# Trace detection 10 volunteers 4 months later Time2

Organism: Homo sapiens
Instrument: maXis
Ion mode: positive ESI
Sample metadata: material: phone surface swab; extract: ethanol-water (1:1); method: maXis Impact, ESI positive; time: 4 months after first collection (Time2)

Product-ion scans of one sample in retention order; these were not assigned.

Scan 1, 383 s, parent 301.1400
301.1411:999 299.0202:53 297.0584:125 291.1743:29 285.2549:109 285.1743:67 282.2812:58 277.0361:87 259.1617:109 245.2252:100 245.0819:96 240.0513:82 238.1464:54 215.1142:78 203.0350:67

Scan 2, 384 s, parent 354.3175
354.3224:591 352.0849:199 346.1983:204 339.2827:246 333.1921:225 332.3181:214 332.1321:214 331.3564:256 331.3034:999 315.1522:251 313.2922:288 302.1947:230 288.9305:204 260.9301:272 227.0564:324 210.0624:345 206.7812:261 158.0981:293 155.1269:309 145.1040:319 139.1514:209 117.0758:282 111.1218:324 101.0416:261 100.0597:267 99.0232:267 98.0493:214 93.0366:277

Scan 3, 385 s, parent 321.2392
321.2397:999 319.2199:363 303.1849:214 297.0617:383 289.1943:402 284.1702:201 280.1452:279 277.0990:266 263.2465:149 259.1584:305 254.8862:318 253.1480:208 251.1949:383 248.0851:357 247.2019:195 236.9164:143 235.0576:123 207.1419:370 173.0916:357 156.0602:110 112.9904:285 111.1134:285 83.0824:311

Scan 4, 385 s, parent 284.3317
284.3305:999 268.2720:117 268.2427:126 265.2393:77 261.2065:49 248.2512:105 244.2351:117 242.1804:139 239.0686:41 237.1002:141 226.9573:62 191.1919:100 172.1477:85 133.1052:122 131.0011:102 130.0757:135 119.0827:77 98.9856:111

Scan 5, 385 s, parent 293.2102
293.2128:999 289.7361:93 267.2495:145 265.0417:56 235.1735:214 162.1627:205 158.9686:270 151.1176:258 150.9807:153 139.1114:157 117.9647:218 97.9862:218

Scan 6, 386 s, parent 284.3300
284.3305:999 282.8296:94 275.1708:188 270.1691:197 267.2265:94 265.2100:91 247.2643:153 243.2306:129 229.1994:129 227.0562:165 198.1866:129 169.1242:150 147.0040:135 99.0865:176 95.0863:194 89.0590:209

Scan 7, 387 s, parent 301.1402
301.1411:999 290.1425:136 283.2648:143 282.6957:22 282.2943:110 281.1385:92 258.2523:108 257.1118:121 246.0858:35 245.0681:119 232.1979:92 222.9454:117 199.1655:88 195.1722:128 192.9460:64 183.1384:108 143.1113:103 125.1277:110 101.0595:114 95.0843:73

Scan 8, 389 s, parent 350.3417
350.3423:999 348.2511:69 321.3159:114 314.7106:50 311.1373:36 309.2087:40 308.2095:45 307.1343:46 304.3087:40 304.2705:36 294.0919:42 271.0827:47 239.2102:47 231.2227:48 227.0623:36 221.1974:48 199.1882:56 175.1400:41 170.1611:40 168.1345:37 158.9651:39 154.9385:41 149.1328:58 138.1367:45 123.1136:43 109.1038:39 107.0870:39 83.0498:57

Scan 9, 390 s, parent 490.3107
490.3113:999 488.3555:392 488.3266:269 488.2838:274 487.8046:311 487.7651:285 487.3450:311 469.2852:338 467.1837:301 449.2458:290 447.2858:285 444.8941:236 431.2031:242 424.7556:258 418.2387:349 385.1784:370 383.1532:236 365.2003:258 341.2062:285 319.2339:322 310.8425:285 289.1537:242 231.1289:231 221.1130:285 217.1095:295 192.9766:247 183.1036:290 158.9626:258

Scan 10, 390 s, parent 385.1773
385.1816:999 383.3459:126 383.1851:136 368.3484:136 368.1689:126 364.0525:109 359.2082:188 355.1724:166 352.2043:121 344.1904:121 342.6967:124 342.2105:144 340.3135:121 338.3398:156 333.3191:161 325.3447:129 324.3202:235 321.3188:109 313.2154:136 311.1899:141 301.0995:117 294.1601:112 293.0381:176 279.1401:129 211.0991:109 211.0326:146 198.1867:136 105.0693:131

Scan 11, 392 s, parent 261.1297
261.1334:999 237.0940:222 225.0872:233 208.1398:229 192.0432:200 145.0967:54

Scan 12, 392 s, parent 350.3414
350.3384:999 348.4086:33 347.1689:54 335.2803:49 333.2536:54 321.3168:109 309.3389:109 309.1445:78 305.2084:111 291.1639:25 289.1773:64 273.0752:25 254.2479:95 237.9866:111 223.1209:112 202.1370:134 199.0702:103 187.1544:118 183.0281:111 175.1505:101 151.1421:116 142.9356:91 135.1195:132 125.0209:76 124.0614:39 107.0869:87 97.0977:122

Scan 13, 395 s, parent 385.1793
385.1793:999 383.3486:171 383.1835:752 373.0575:203 368.3330:261 361.2138:257 348.2637:252 346.2129:252 343.1167:180 343.0835:234 341.2465:320 341.2161:230 339.3540:171 338.3563:234 324.3361:180 321.3152:211 303.1640:230 283.2951:166 273.1739:211 263.1528:198 190.1613:203 167.0909:211 165.1312:266 143.9435:185 142.9361:531 115.9608:274 97.0957:203 95.0941:248

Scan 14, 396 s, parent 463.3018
463.3042:999 461.7452:125 461.3188:152 461.2407:138 460.7365:194 441.0615:152 434.7314:180 431.7824:163 431.2941:149 362.2170:122 351.2228:122 345.1733:125 314.1848:174 309.1711:138 274.1584:158 259.9986:158 254.1306:174 249.1646:136 225.0396:141 219.1052:174 215.9733:119 186.9776:138 177.1315:144 166.0892:158 139.1162:127 137.0232:138 135.0039:133 125.0588:127

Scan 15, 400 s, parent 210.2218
186.1268:632 171.0996:632 170.2027:85 169.1864:410 167.0369:410 165.0904:350 149.0574:470 127.1539:649 125.9886:444 113.1287:717 99.1165:999 97.9882:188 85.1031:435

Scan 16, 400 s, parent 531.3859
531.3880:999 521.2509:43 516.8166:47 513.3568:48 501.7533:39 497.3097:79 494.3273:45 494.2698:63 491.1775:45 487.8794:47 484.4435:53 463.2903:62 453.2699:53 445.3098:44 421.1458:41 408.1938:41 371.2188:46 370.2531:49 357.2233:39 301.0921:44 288.0313:39 273.1411:47 273.0721:42 258.2398:43 223.0973:72 201.1225:42 169.1269:64 89.0621:40

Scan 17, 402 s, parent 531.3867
531.3856:999 529.3794:39 528.3170:44 513.3699:42 497.8287:56 497.3240:49 495.3673:45 463.2643:43 461.3258:35 456.7932:41 427.3022:37 327.1203:38 311.2986:38 308.2966:43 303.2194:54 279.1999:35 259.1230:38 239.1300:41 232.1313:38 226.2202:35 213.1047:44 191.0653:41 175.1373:45 151.0955:53 139.1137:38 133.0500:38 123.0813:46 113.0665:41

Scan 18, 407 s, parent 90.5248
90.5266:370 88.0215:999 81.5190:291 79.0183:476

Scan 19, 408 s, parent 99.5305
99.5309:999 90.5217:747 88.0209:607 82.8087:56

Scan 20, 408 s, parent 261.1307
261.1315:999 227.8818:31 221.0775:135 220.9355:90 219.0964:131 208.1371:119 187.1137:164 174.9926:123

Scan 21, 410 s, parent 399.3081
399.3078:999 397.3771:54 397.3255:66 397.2581:59 397.2498:64 382.3589:75 381.3302:63 377.2122:111 369.2115:68 357.2714:57 357.1398:68 354.3283:68 352.3269:70 311.2949:290 288.1320:127 270.8659:118 269.2079:68 262.9264:68 242.1118:101 227.0739:59 217.1003:94 183.0467:116 176.0785:76 161.1301:68 156.1420:76 144.0054:73 135.0036:64 121.1020:101

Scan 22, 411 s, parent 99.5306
97.9919:999 88.0225:786 79.0171:879

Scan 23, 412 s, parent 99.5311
90.5254:746 88.0058:714 81.5188:296 80.9376:373 79.0225:999

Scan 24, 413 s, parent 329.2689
329.2666:310 311.3059:212 311.2605:369 289.1572:202 283.2937:251 282.2784:815 255.2284:327 238.2263:185 237.2597:254 237.2222:999 233.0907:212 219.2131:390 178.0333:191 154.1666:205 149.1337:202 144.1132:191 141.0926:265 135.1161:233 125.0944:171 121.1017:369 118.0901:372 114.1060:237 107.0870:369 103.0399:181 95.0825:442 94.0741:223 86.0971:233 83.0825:205

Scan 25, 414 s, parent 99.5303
97.0311:999 90.5218:959 90.5033:644 88.2956:223 88.0022:789 79.0173:880

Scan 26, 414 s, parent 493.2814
493.2782:163 491.3473:83 491.2967:121 490.3840:69 473.2982:55 468.8501:70 463.2433:62 433.3259:67 415.3297:60 414.7338:65 414.3893:55 414.3305:330 413.3239:999 403.8749:69 384.2846:56 345.7134:82 343.2755:69 305.2052:60 304.1179:71 225.1442:55 224.1121:77 221.0953:88 220.9267:55 172.1478:55 155.0972:83 151.1079:69 141.1281:75 133.0891:61

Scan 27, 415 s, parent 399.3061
399.3087:999 397.2751:46 393.2866:49 380.3002:51 370.1921:50 357.3138:51 354.1832:65 353.2475:49 340.2642:110 339.2635:124 323.2556:46 312.3604:54 311.2903:117 289.0220:50 257.1122:61 255.2329:49 241.2030:60 210.1750:50 163.1172:49 162.9419:44 156.1076:53 151.1227:51 125.0633:75 121.1002:62 115.1159:44 114.0996:61 110.1014:70 83.0215:99

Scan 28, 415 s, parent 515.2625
515.2615:999 513.3293:77 512.3531:60 490.9705:60 479.3149:70 455.3106:60 437.3804:72 435.4166:79 435.3636:101 435.3045:99 431.1952:70 425.2565:80 406.0659:80 401.2437:63 388.2667:62 329.2913:70 268.1517:73 250.1679:62 228.1314:70 215.1348:67 199.1322:65 186.1269:72 167.1039:60 147.1152:59 142.9398:69 139.0717:72 133.0830:69 119.0871:79

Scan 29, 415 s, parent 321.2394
321.2372:999 281.0823:228 275.1877:149 252.1771:267 251.0375:153 153.0863:158 151.0958:197 81.0739:219

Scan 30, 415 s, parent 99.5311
91.0262:211 79.0155:999

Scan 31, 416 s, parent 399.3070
399.3080:999 397.2587:79 397.2030:57 386.7466:49 381.3566:73 380.3390:61 379.2879:51 357.3100:60 340.2753:76 339.2658:278 336.3258:59 324.3228:57 317.1871:61 312.3041:49 311.3009:60 299.2820:49 299.1890:52 290.1803:53 252.1138:62 250.1490:55 220.9327:56 164.0871:67 149.1377:64 139.1186:52 129.0564:61 110.0962:49 97.1037:73 81.0667:59

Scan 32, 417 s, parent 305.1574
305.1585:999 303.2545:126 281.1760:237 274.1949:162 272.1456:186 262.7045:118 260.9848:170 242.9431:162 239.1180:190 151.0322:24 137.0116:166

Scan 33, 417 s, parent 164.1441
164.1417:999 151.9704:111 150.1164:159 145.9516:191 142.1751:53 140.0521:164 135.1057:135 118.0664:132 105.0354:143

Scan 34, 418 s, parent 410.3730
410.3777:999 381.1504:385 377.3793:355 377.3213:355 376.3194:596 372.7350:409 372.3547:403 368.2039:301 367.3616:361 367.3141:421 367.1905:445 341.2210:379 338.3596:295 334.8434:319 312.3004:331 303.2647:355 278.2443:391 273.1839:325 228.0921:379 223.1270:319 211.2004:385 198.1840:367 166.1636:343 163.1476:301 142.9369:451 139.0950:295 133.0999:295 111.1155:307

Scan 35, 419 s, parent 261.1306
261.1306:999 222.1972:51 222.1765:92 221.9333:65 219.1698:28 208.1828:93 203.1423:83 180.9607:68 151.0074:50 129.9848:68 129.0561:58 107.0848:49 90.9729:75

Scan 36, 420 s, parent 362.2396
362.2412:999 360.3638:380 360.2683:117 360.1742:114 350.7079:227 346.1979:208 341.7061:211 330.2701:266 320.2777:140 319.2741:152 319.1745:162 314.1951:172 301.1470:185 295.2907:126 268.2979:172 268.1153:123 250.0856:75 247.2048:201 232.0736:58 226.9471:146 226.2052:185 217.1533:159 205.0076:178 185.0990:123 178.1605:120 174.0669:159 105.0352:198 91.0526:136

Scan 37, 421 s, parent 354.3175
354.3181:797 352.3387:327 338.2793:307 337.3607:268 332.3084:849 331.3067:999 314.2970:313 313.2879:353 311.2635:268 303.8921:392 301.1782:366 295.2896:320 271.2431:372 268.2556:366 264.0575:379 235.1978:294 229.1904:287 226.9602:294 221.1869:268 213.1541:320 209.0539:372 189.1609:450 159.1131:307 157.0961:313 125.0921:320 117.0757:313 101.0372:405 95.0883:274

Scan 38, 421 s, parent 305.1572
305.1580:999 303.1848:95 274.1319:129 264.0704:157 254.1400:157 245.8550:39 239.9525:107 232.0707:194 219.1758:95 218.8930:219 198.9859:104 190.9415:146 135.1148:149

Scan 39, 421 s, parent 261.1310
261.1317:999 236.9715:77 236.0747:92 203.1371:87 194.1201:76 186.0508:82 175.0004:76 157.9005:10 113.1322:107 95.0806:58 90.0981:20

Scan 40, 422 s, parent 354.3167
354.3170:999 352.2679:258 343.7106:276 337.2747:775 332.2990:413 331.3038:821 314.2801:316 313.3458:270 313.2906:500 310.3480:253 308.7233:293 302.2950:287 285.1742:408 265.2458:241 263.2481:253 261.7375:322 220.9384:287 203.1711:396 167.1361:385 164.1532:253 159.1157:327 147.0861:247 125.1389:287 113.0772:379 99.0608:253 97.1036:241 97.0193:344 85.0972:241

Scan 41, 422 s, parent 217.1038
217.1061:999 201.0407:299 176.9567:248 174.1064:433 161.1354:305 147.1175:445 145.9515:465 90.9786:420

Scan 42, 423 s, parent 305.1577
305.1591:999 289.1605:106 271.2367:57 270.1627:149 264.0446:87 223.1180:71 193.0844:83 164.1201:125

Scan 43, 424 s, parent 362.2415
362.2406:999 360.7224:304 360.3823:90 360.3481:134 360.0159:57 339.2496:140 334.6758:60 333.3264:74 331.9507:110 328.2264:164 327.1853:227 319.6692:187 315.1732:77 293.1404:144 268.8884:94 268.3079:144 261.2451:140 255.0896:247 234.2405:164 229.2146:180 226.9550:344 226.9505:187 223.0585:160 213.2065:147 158.9651:87 149.0258:150 127.0496:170 90.9755:277

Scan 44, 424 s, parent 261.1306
261.1309:999 207.0616:99 203.1341:72 173.0575:136 169.0775:74 107.0498:89

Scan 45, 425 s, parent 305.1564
305.1592:999 303.1916:76 299.1231:113 271.2299:186 263.1979:125 259.0941:93 239.0930:149 223.2665:37 149.0937:91 107.0683:118

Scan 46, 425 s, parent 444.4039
444.4055:583 442.1610:277 422.2978:245 400.3784:204 387.2941:180 381.3326:180 377.2561:204 349.2708:204 327.1022:208 325.3113:196 313.2962:220 312.2989:603 311.2948:999 300.2601:200 299.2568:310 281.1919:196 269.1755:212 257.2076:241 257.0576:245 245.1501:212 200.9559:175 158.9574:200 134.9621:171 129.9916:208 125.0954:224 106.9530:216 105.0699:196 93.0710:216

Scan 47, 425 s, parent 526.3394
526.3398:999 524.7686:48 523.8025:89 515.3422:64 511.3336:53 508.1613:47 507.3541:58 445.2674:48 434.1502:51 366.7266:59 329.1968:45 322.1396:58 321.8611:65 314.3398:55 303.1708:53 295.2839:53 285.2781:47 267.1191:49 251.0780:61 232.1343:57 225.1080:47 211.1365:58 193.1174:48 188.1017:79 168.1008:55 129.0562:50 117.0865:84 81.0666:71

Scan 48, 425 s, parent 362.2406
362.2415:999 335.1891:104 321.2615:158 319.7402:134 319.1746:155 317.1972:91 317.0236:171 315.1872:204 303.1569:113 290.1323:168 268.3011:110 226.9518:174 226.2052:119 224.9200:107 219.0932:91 158.9688:125 146.0187:207 107.9639:128 91.0526:134 90.9824:204

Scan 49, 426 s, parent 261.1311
261.1303:999 245.2469:54 242.2361:47 233.0996:142 221.8830:128 220.1462:156 205.1417:37 203.1313:128 191.9907:75

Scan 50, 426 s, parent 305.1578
305.1607:999 299.3470:74 283.1578:51 268.8231:101 264.2031:57 263.1980:103 234.8409:74 174.1326:76 110.0669:82 90.9824:93

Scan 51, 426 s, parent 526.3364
526.3383:999 524.8344:202 524.5972:109 524.3358:140 523.8118:169 515.3560:104 514.1684:114 483.3732:211 483.3225:116 480.3519:154 468.2896:126 463.1487:154 457.3251:157 457.2102:135 439.3251:116 437.1952:104 380.2260:180 373.2921:104 323.2087:119 320.1034:140 313.2541:102 261.1035:150 257.1055:135 249.0859:121 233.0935:138 229.1572:164 227.0627:104 177.1155:109
